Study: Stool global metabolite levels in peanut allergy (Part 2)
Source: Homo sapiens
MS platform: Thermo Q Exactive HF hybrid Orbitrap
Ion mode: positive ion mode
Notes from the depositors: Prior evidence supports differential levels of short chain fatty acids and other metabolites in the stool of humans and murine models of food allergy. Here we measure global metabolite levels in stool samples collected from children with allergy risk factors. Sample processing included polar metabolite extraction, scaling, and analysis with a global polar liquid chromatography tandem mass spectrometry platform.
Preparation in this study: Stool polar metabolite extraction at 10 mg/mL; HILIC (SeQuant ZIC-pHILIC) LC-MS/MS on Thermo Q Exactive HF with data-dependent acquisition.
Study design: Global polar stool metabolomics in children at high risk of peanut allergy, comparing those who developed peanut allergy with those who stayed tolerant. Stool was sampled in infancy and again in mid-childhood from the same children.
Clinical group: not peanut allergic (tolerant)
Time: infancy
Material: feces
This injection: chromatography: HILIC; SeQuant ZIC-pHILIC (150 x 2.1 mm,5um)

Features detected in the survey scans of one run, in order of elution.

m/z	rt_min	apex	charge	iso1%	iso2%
214.0816	10.13	2.3e5	-	-	-
171.1496	10.13	1.8e5	-	-	-
719.3144	10.13	1.5e5	1	43	-
319.1529	10.13	1.4e5	-	-	-
90.0922	10.13	1.2e5	-	-	-
360.1559	10.13	9.7e4	2	38	-
246.1074	10.16	1.9e5	-	-	-
190.0827	10.16	1.5e5	-	-	-
166.0867	10.16	1.4e5	-	-	-
233.1125	10.16	1.1e5	-	-	-
219.0986	10.16	1.0e5	-	-	-
130.0867	10.16	1.0e5	-	-	-
202.2284	10.16	8.8e4	-	-	-
192.0660	10.18	4.2e5	-	-	-
319.1493	10.18	2.0e5	-	-	-
225.1155	10.18	2.0e5	-	-	-
104.0900	10.18	1.7e5	-	-	-
163.0718	10.18	1.7e5	-	-	-
232.1170	10.18	1.5e5	-	-	-
218.1016	10.18	8.9e4	-	-	-
232.1188	10.22	2.3e5	-	-	-
248.1139	10.22	2.1e5	1	19	-
275.1338	10.22	1.8e5	-	-	-
226.0697	10.22	1.4e5	-	-	-
231.1238	10.22	9.0e4	-	-	-
141.0379	10.22	9.0e4	-	-	-
248.1119	10.24	2.2e5	1	19	-
246.1802	10.24	1.4e5	-	-	-
362.1366	10.24	1.1e5	1	25	-
204.0977	10.28	2.5e5	-	-	-
214.0904	10.28	2.4e5	-	-	-
275.1362	10.28	1.8e5	-	-	-
192.1231	10.28	1.3e5	-	-	-
214.0710	10.28	8.7e4	-	-	-
300.1298	10.30	4.9e5	1	10	-
300.1278	10.30	4.7e5	1	11	-
305.1357	10.30	2.7e5	1	19	-
305.1329	10.30	2.5e5	1	20	-
168.0773	10.30	2.5e5	-	-	-
305.0831	10.30	2.2e5	1	15	-
